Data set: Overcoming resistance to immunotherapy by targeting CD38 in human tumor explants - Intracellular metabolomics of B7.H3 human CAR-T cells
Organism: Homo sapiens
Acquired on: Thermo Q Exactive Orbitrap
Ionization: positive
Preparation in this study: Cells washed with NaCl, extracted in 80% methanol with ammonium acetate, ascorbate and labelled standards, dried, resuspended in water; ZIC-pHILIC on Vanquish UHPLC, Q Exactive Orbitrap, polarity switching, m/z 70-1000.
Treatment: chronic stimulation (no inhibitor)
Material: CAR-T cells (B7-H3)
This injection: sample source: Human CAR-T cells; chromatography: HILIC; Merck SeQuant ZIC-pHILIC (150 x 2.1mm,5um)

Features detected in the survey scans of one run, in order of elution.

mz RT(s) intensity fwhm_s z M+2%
241.082 527 2.2e5 39 - -
209.045 527 2.2e5 16 - -
143.034 528 5.5e5 13 - -
127.039 528 3.5e5 13 - -
402.134 530 2.4e5 9 - -
430.129 530 2.2e5 10 - -
258.124 531 1.2e6 8 - -
280.093 531 2.2e5 10 - -
611.054 533 4.5e5 24 - -
283.110 533 4.3e5 7 - -
132.071 533 2.7e5 12 - -
336.088 534 1.8e6 10 1 -
440.062 534 1.0e6 9 - -
446.159 534 7.1e5 8 1 -
447.051 534 5.4e5 29 - -
664.059 534 5.1e5 31 - -
147.029 534 5.0e5 10 - -
255.109 534 4.4e5 16 - -
872.077 534 4.0e5 23 - -
412.118 534 3.5e5 7 - -
341.045 534 3.4e5 27 - -
418.554 534 3.1e5 10 - -
550.135 534 2.7e5 8 - -
601.070 534 2.5e5 23 - -
98.984 534 2.4e5 12 - -
445.163 534 2.3e5 6 - -
666.055 534 2.2e5 32 - -
548.067 534 2.2e5 28 - -
716.062 535 1.9e6 29 - -
284.107 535 1.7e6 9 1 -
361.088 535 1.7e6 8 - -
395.048 535 1.6e6 31 - -
86.060 535 1.4e6 12 - -
90.055 535 1.3e6 18 - -
125.000 535 1.0e6 10 - -
259.108 535 9.0e5 10 - -
114.066 535 8.9e5 9 - -
555.056 535 6.8e5 24 - -
133.074 535 6.4e5 8 - -
135.096 535 5.2e5 9 - -
397.045 535 5.0e5 31 - -
197.092 535 4.0e5 12 - -
190.035 535 3.4e5 29 - -
419.552 535 2.9e5 25 - -
420.551 535 2.9e5 7 - -
439.065 535 2.8e5 6 - -
654.073 535 2.6e5 29 - -
140.082 535 2.4e5 15 - -
713.132 535 2.4e5 28 - -
422.051 535 2.4e5 7 - -
388.081 535 2.3e5 9 - -
711.134 535 2.2e5 28 - -
110.071 536 7.4e5 12 - -
114.055 536 7.2e5 12 - -
122.071 536 6.4e5 9 - -
500.054 536 3.7e5 33 - -
104.111 536 3.2e5 7 - -
129.102 536 2.9e5 10 - -
254.114 536 2.4e5 13 - -
144.048 536 2.2e5 10 - -
265.112 537 1.0e6 8 1 -
107.066 537 6.6e5 9 - -
452.045 537 6.2e5 29 - -
164.085 537 4.7e5 10 - -
337.051 537 4.0e5 17 - -
230.047 537 3.8e5 25 - -
498.058 537 3.4e5 30 - -
164.091 537 3.1e5 9 - -
471.557 537 2.5e5 14 - -
443.058 537 2.3e5 20 - -
211.119 537 2.2e5 20 - -
721.056 538 2.0e6 30 1 25
450.048 538 1.9e6 31 - -
660.065 538 1.5e6 25 - -
389.057 538 1.4e6 30 - -
658.068 538 1.2e6 30 - -
181.038 538 1.1e6 30 - -
505.049 538 9.6e5 25 - -
656.071 538 7.2e5 29 - -
74.060 538 2.9e5 10 - -
552.061 539 2.2e6 24 - -
605.064 539 2.0e6 23 1 101
554.058 539 1.6e6 25 - -
553.060 539 1.4e6 16 - -
609.058 539 1.2e6 23 1 -
550.064 539 1.2e6 23 - -
79.229 539 1.0e6 23 - -
662.062 539 9.2e5 31 - -
603.067 539 9.0e5 25 - -
79.451 539 8.5e5 26 - -
79.007 539 8.5e5 29 - -
556.054 539 8.2e5 23 1 29
79.228 539 7.4e5 20 - -
344.042 539 6.3e5 31 - -
79.006 539 6.0e5 21 - -
79.450 539 5.8e5 20 - -
445.055 539 5.7e5 25 - -
339.048 539 5.1e5 30 - -
873.076 539 5.0e5 20 - -
874.074 539 4.9e5 21 - -
